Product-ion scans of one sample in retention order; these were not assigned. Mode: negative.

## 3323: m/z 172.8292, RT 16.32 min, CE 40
m/z 61.9869 Th, 0.145 | 83.0488 Th, 0.051 | 87.0072 Th, 0.065 | 104.9943 Th, 0.062 | 111.0437 Th, 0.069 | 111.0802 Th, 0.155 | 129.0545 Th, 0.060 | 129.0907 Th, 0.062 | 152.9959 Th, 0.051 | 172.8298 Th, 1.000.

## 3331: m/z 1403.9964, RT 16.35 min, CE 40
m/z 152.9946 Th, 0.415 | 255.2331 Th, 0.891 | 281.2484 Th, 0.339 | 391.2275 Th, 0.174 | 409.2378 Th, 0.054 | 417.2426 Th, 0.045 | 673.4829 Th, 0.640 | 729.5084 Th, 0.053 | 809.4736 Th, 0.073 | 1403.9957 Th, 1.000.

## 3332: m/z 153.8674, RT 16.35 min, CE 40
m/z 61.9867 Th, 0.021 | 111.0735 Th, 0.011 | 126.0187 Th, 0.012 | 153.8676 Th, 1.000.

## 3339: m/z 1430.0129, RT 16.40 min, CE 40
m/z 152.9947 Th, 0.386 | 255.2331 Th, 0.702 | 281.2482 Th, 0.354 | 283.2635 Th, 0.054 | 307.2637 Th, 0.076 | 391.2272 Th, 0.137 | 417.2427 Th, 0.066 | 673.4824 Th, 0.299 | 699.4991 Th, 0.287 | 1430.0132 Th, 1.000.

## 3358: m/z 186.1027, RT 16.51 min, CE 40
m/z 61.9868 Th, 0.132 | 99.9243 Th, 0.064 | 100.9447 Th, 0.357 | 115.9194 Th, 1.000 | 116.9193 Th, 0.054 | 127.8882 Th, 0.065 | 170.0711 Th, 0.087 | 186.1026 Th, 0.428.

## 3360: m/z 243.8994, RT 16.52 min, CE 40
m/z 61.9868 Th, 1.000 | 115.9194 Th, 0.248 | 158.9745 Th, 0.045 | 197.9058 Th, 0.208 | 243.8998 Th, 0.230.

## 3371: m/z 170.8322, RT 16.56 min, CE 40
m/z 61.9868 Th, 0.285 | 69.9109 Th, 0.025 | 92.9941 Th, 0.073 | 104.9945 Th, 0.079 | 120.9893 Th, 0.031 | 124.8934 Th, 0.042 | 142.9914 Th, 0.065 | 144.0197 Th, 0.027 | 150.9999 Th, 0.023 | 170.8323 Th, 1.000.

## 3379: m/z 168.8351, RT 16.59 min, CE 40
m/z 92.9943 Th, 0.033 | 97.0647 Th, 0.017 | 115.9192 Th, 0.018 | 120.9895 Th, 0.032 | 125.0602 Th, 0.017 | 125.0962 Th, 0.025 | 128.8706 Th, 0.026 | 128.9943 Th, 0.034 | 148.9848 Th, 0.029 | 168.8353 Th, 1.000.

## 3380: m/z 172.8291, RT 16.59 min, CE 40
m/z 61.9868 Th, 0.237 | 87.0073 Th, 0.033 | 104.9943 Th, 0.048 | 111.0436 Th, 0.039 | 111.0803 Th, 0.107 | 127.8723 Th, 0.036 | 129.0908 Th, 0.036 | 132.9893 Th, 0.032 | 152.9956 Th, 0.042 | 172.8297 Th, 1.000.

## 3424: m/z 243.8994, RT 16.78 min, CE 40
m/z 61.9868 Th, 1.000 | 115.9194 Th, 0.171 | 197.9058 Th, 0.215 | 243.8998 Th, 0.256.

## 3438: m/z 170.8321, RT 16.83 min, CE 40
m/z 61.9868 Th, 0.219 | 69.9109 Th, 0.039 | 92.9943 Th, 0.101 | 104.9945 Th, 0.138 | 120.9894 Th, 0.038 | 124.8933 Th, 0.037 | 127.0752 Th, 0.046 | 130.9936 Th, 0.040 | 142.9913 Th, 0.110 | 170.8323 Th, 1.000.

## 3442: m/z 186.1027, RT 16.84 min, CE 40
m/z 61.9868 Th, 0.141 | 99.9242 Th, 0.067 | 100.9446 Th, 0.216 | 115.9193 Th, 1.000 | 116.9191 Th, 0.048 | 127.8877 Th, 0.045 | 145.0759 Th, 0.040 | 170.0719 Th, 0.135 | 186.1028 Th, 0.675.

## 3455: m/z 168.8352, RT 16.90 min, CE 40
m/z 63.0467 Th, 0.012 | 104.9942 Th, 0.015 | 115.9194 Th, 0.043 | 120.9896 Th, 0.030 | 125.0961 Th, 0.021 | 128.9944 Th, 0.033 | 140.9960 Th, 0.020 | 149.0015 Th, 0.014 | 168.8352 Th, 1.000.

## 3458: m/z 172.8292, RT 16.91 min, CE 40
m/z 61.9868 Th, 0.263 | 87.0071 Th, 0.040 | 104.9942 Th, 0.033 | 111.0438 Th, 0.032 | 111.0804 Th, 0.100 | 127.8721 Th, 0.046 | 128.8794 Th, 0.041 | 129.0907 Th, 0.033 | 152.9957 Th, 0.032 | 172.8297 Th, 1.000.

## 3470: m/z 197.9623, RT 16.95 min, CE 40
m/z 61.9868 Th, 1.000 | 68.9942 Th, 0.083 | 103.9751 Th, 0.163 | 112.9842 Th, 0.088 | 162.8382 Th, 0.062.

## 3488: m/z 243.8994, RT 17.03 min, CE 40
m/z 61.9868 Th, 1.000 | 115.9193 Th, 0.111 | 197.9058 Th, 0.221 | 243.8998 Th, 0.248.

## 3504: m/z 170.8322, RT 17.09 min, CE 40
m/z 61.9868 Th, 0.228 | 69.0213 Th, 0.052 | 82.9925 Th, 0.031 | 92.9944 Th, 0.105 | 104.9945 Th, 0.131 | 124.8932 Th, 0.031 | 125.8914 Th, 0.032 | 130.9937 Th, 0.023 | 142.9914 Th, 0.062 | 170.8324 Th, 1.000.

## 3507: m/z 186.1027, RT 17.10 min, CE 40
m/z 61.9868 Th, 0.141 | 99.9244 Th, 0.065 | 100.9446 Th, 0.195 | 115.9193 Th, 1.000 | 116.9193 Th, 0.042 | 116.9945 Th, 0.042 | 145.0761 Th, 0.040 | 170.0714 Th, 0.106 | 186.1028 Th, 0.623.

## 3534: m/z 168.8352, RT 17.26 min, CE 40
m/z 92.9943 Th, 0.024 | 115.9196 Th, 0.042 | 120.9894 Th, 0.041 | 125.0598 Th, 0.018 | 128.9946 Th, 0.033 | 134.8649 Th, 0.016 | 148.9846 Th, 0.026 | 168.8353 Th, 1.000.

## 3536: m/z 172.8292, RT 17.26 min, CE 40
m/z 61.9868 Th, 0.271 | 87.0071 Th, 0.049 | 104.9943 Th, 0.049 | 111.0803 Th, 0.124 | 127.8723 Th, 0.038 | 128.8796 Th, 0.033 | 129.0903 Th, 0.034 | 132.9896 Th, 0.050 | 152.9958 Th, 0.059 | 172.8298 Th, 1.000.

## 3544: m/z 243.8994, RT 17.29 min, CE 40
m/z 61.9868 Th, 1.000 | 115.9193 Th, 0.133 | 197.9057 Th, 0.221 | 243.8997 Th, 0.245.

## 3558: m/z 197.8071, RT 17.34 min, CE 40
m/z 61.9868 Th, 1.000 | 160.8412 Th, 0.191 | 162.8382 Th, 0.532 | 197.8074 Th, 0.245.

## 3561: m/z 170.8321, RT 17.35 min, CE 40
m/z 61.9868 Th, 0.258 | 92.9943 Th, 0.170 | 104.9943 Th, 0.204 | 127.0750 Th, 0.067 | 130.9939 Th, 0.053 | 139.8154 Th, 0.038 | 142.9915 Th, 0.116 | 143.8872 Th, 0.037 | 153.0905 Th, 0.041 | 170.8323 Th, 1.000.

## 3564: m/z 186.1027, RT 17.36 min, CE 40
m/z 61.9866 Th, 0.136 | 92.9943 Th, 0.065 | 99.9244 Th, 0.081 | 100.9447 Th, 0.183 | 115.9193 Th, 1.000 | 116.9944 Th, 0.094 | 142.8970 Th, 0.069 | 158.8927 Th, 0.044 | 170.0721 Th, 0.200 | 186.1026 Th, 0.863.

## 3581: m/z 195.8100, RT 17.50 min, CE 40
m/z 61.9868 Th, 0.560 | 160.8411 Th, 1.000 | 195.8103 Th, 0.346.

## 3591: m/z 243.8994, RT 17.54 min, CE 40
m/z 61.9868 Th, 1.000 | 115.9193 Th, 0.083 | 197.9057 Th, 0.208 | 243.8998 Th, 0.232.

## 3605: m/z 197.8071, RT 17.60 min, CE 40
m/z 61.9868 Th, 1.000 | 160.8412 Th, 0.386 | 162.8381 Th, 0.996 | 197.8074 Th, 0.511.

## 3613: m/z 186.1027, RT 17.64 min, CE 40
m/z 61.9867 Th, 0.111 | 99.9244 Th, 0.089 | 100.9446 Th, 0.064 | 115.9193 Th, 0.839 | 116.9945 Th, 0.072 | 125.0963 Th, 0.049 | 158.8924 Th, 0.053 | 170.0716 Th, 0.179 | 184.0427 Th, 0.064 | 186.1028 Th, 1.000.

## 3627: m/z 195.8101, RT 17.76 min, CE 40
m/z 61.9868 Th, 0.267 | 160.8411 Th, 1.000 | 195.8103 Th, 0.416.

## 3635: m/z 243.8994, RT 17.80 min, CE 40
m/z 61.9868 Th, 1.000 | 115.9193 Th, 0.071 | 197.9058 Th, 0.204 | 243.8998 Th, 0.230.

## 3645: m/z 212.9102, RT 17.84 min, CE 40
m/z 68.9942 Th, 0.048 | 112.9843 Th, 0.041 | 118.9229 Th, 1.000 | 192.9906 Th, 0.040 | 212.9105 Th, 0.245.

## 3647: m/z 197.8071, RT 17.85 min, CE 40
m/z 61.9868 Th, 0.468 | 160.8411 Th, 0.397 | 162.8381 Th, 1.000 | 197.8073 Th, 0.545.

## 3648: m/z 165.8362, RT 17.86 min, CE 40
m/z 61.9866 Th, 0.021 | 76.0092 Th, 0.015 | 89.9241 Th, 0.045 | 122.0596 Th, 0.023 | 165.8364 Th, 1.000.

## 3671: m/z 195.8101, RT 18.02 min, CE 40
m/z 61.9868 Th, 0.120 | 160.8411 Th, 1.000 | 195.8103 Th, 0.348.

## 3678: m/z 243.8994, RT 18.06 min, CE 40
m/z 61.9868 Th, 1.000 | 115.9193 Th, 0.082 | 197.9058 Th, 0.196 | 243.8998 Th, 0.226.

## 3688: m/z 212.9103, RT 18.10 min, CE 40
m/z 68.9940 Th, 0.046 | 118.9229 Th, 1.000 | 192.9897 Th, 0.049 | 212.9106 Th, 0.284.

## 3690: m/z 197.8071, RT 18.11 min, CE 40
m/z 61.9868 Th, 0.193 | 160.8412 Th, 0.380 | 162.8381 Th, 1.000 | 197.8073 Th, 0.562.

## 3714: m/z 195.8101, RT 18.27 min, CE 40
m/z 61.9869 Th, 0.055 | 160.8412 Th, 1.000 | 195.8104 Th, 0.401.

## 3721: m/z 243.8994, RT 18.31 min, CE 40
m/z 61.9868 Th, 1.000 | 115.9193 Th, 0.122 | 197.9058 Th, 0.203 | 243.8997 Th, 0.216.

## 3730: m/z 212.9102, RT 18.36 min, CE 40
m/z 68.9941 Th, 0.047 | 112.9843 Th, 0.051 | 118.9229 Th, 1.000 | 192.9895 Th, 0.047 | 212.9104 Th, 0.221.

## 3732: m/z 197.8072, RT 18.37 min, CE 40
m/z 61.9868 Th, 0.081 | 160.8411 Th, 0.372 | 162.8382 Th, 1.000 | 197.8074 Th, 0.511.

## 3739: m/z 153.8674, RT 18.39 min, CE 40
m/z 61.9869 Th, 0.017 | 80.8689 Th, 0.014 | 118.8980 Th, 0.018 | 153.8675 Th, 1.000.

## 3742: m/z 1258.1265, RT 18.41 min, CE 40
m/z 133.1388 Th, 0.005 | 167.1080 Th, 0.005 | 183.1023 Th, 0.029 | 235.1702 Th, 0.006 | 268.1673 Th, 0.008 | 754.4673 Th, 0.005 | 908.0562 Th, 0.005 | 939.8324 Th, 0.008 | 1258.1257 Th, 1.000.

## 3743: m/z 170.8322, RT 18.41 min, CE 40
m/z 61.9867 Th, 0.117 | 92.9942 Th, 0.081 | 104.9945 Th, 0.124 | 120.9894 Th, 0.035 | 142.9913 Th, 0.060 | 170.8323 Th, 1.000.

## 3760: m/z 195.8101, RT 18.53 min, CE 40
m/z 160.8411 Th, 1.000 | 195.8104 Th, 0.384.

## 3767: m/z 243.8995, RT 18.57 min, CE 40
m/z 61.9868 Th, 1.000 | 115.9194 Th, 0.226 | 197.9058 Th, 0.222 | 243.8997 Th, 0.227.

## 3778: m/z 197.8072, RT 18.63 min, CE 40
m/z 61.9868 Th, 0.046 | 160.8412 Th, 0.374 | 162.8381 Th, 1.000 | 197.8074 Th, 0.535.

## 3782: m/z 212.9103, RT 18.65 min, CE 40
m/z 68.9941 Th, 0.049 | 118.9228 Th, 1.000 | 192.9899 Th, 0.044 | 212.9104 Th, 0.287.

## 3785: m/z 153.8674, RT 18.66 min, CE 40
m/z 53.7941 Th, 0.011 | 70.4337 Th, 0.015 | 80.5280 Th, 0.012 | 82.4455 Th, 0.013 | 90.6970 Th, 0.013 | 118.8980 Th, 0.019 | 153.8676 Th, 1.000.

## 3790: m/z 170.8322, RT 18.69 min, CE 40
m/z 61.9867 Th, 0.102 | 86.9348 Th, 0.025 | 92.9943 Th, 0.085 | 104.9943 Th, 0.080 | 111.9955 Th, 0.026 | 142.9913 Th, 0.053 | 170.8324 Th, 1.000.

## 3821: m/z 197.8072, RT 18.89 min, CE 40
m/z 160.8411 Th, 0.375 | 162.8381 Th, 1.000 | 197.8073 Th, 0.503.

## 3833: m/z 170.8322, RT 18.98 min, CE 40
m/z 82.9921 Th, 0.010 | 92.9941 Th, 0.045 | 104.9944 Th, 0.065 | 120.9893 Th, 0.023 | 127.0747 Th, 0.015 | 130.9938 Th, 0.018 | 142.9912 Th, 0.031 | 144.0190 Th, 0.010 | 150.9999 Th, 0.011 | 170.8323 Th, 1.000.

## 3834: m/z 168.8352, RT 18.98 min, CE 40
m/z 92.9943 Th, 0.035 | 106.1333 Th, 0.010 | 120.9889 Th, 0.015 | 125.0594 Th, 0.021 | 125.0958 Th, 0.018 | 128.9943 Th, 0.027 | 148.9842 Th, 0.032 | 168.8354 Th, 1.000.

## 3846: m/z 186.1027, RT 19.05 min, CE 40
m/z 61.9868 Th, 0.061 | 99.9242 Th, 0.104 | 115.9193 Th, 0.452 | 116.9945 Th, 0.053 | 127.8881 Th, 0.049 | 142.8968 Th, 0.041 | 158.8916 Th, 0.067 | 170.0715 Th, 0.151 | 184.0432 Th, 0.045 | 186.1028 Th, 1.000.

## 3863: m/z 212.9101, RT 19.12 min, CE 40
m/z 112.9843 Th, 0.065 | 118.9229 Th, 1.000 | 212.9104 Th, 0.225.

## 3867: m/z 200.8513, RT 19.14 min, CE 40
m/z 99.9243 Th, 1.000.

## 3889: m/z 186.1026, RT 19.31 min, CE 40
m/z 61.9868 Th, 0.054 | 99.9243 Th, 0.244 | 100.9244 Th, 0.034 | 100.9449 Th, 0.159 | 115.9194 Th, 0.537 | 142.8968 Th, 0.041 | 145.0758 Th, 0.049 | 158.8926 Th, 0.037 | 170.0713 Th, 0.235 | 186.1028 Th, 1.000.

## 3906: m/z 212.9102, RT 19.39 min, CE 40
m/z 118.9229 Th, 1.000 | 192.9905 Th, 0.052 | 212.9105 Th, 0.238.

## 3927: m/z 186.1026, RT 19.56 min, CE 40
m/z 61.9869 Th, 0.048 | 70.0676 Th, 0.039 | 99.9245 Th, 0.190 | 100.9448 Th, 0.139 | 115.9192 Th, 0.321 | 142.8967 Th, 0.037 | 145.0758 Th, 0.044 | 158.8915 Th, 0.047 | 170.0714 Th, 0.208 | 186.1028 Th, 1.000.

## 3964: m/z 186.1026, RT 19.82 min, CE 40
m/z 70.0679 Th, 0.028 | 99.9240 Th, 0.138 | 100.9242 Th, 0.030 | 100.9448 Th, 0.087 | 115.9194 Th, 0.196 | 127.8874 Th, 0.028 | 145.0753 Th, 0.044 | 158.8924 Th, 0.034 | 170.0712 Th, 0.168 | 186.1028 Th, 1.000.

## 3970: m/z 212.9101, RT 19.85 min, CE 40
m/z 68.9942 Th, 0.052 | 118.9229 Th, 1.000 | 192.9909 Th, 0.041 | 212.9102 Th, 0.216.

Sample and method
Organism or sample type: Mus musculus
Mass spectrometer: Thermo Q Exactive Plus Orbitrap
Sample: genotype: Fgf21 floxed control (wild type); time: 2 weeks post-surgery; material: heart; treatment: transverse aortic constriction; method: negative ion mode, reversed phase C18; chromatography: Reversed phase; ACQUITY UPLC CSH C18 (100 x 2.1mm,1.7um)
Title: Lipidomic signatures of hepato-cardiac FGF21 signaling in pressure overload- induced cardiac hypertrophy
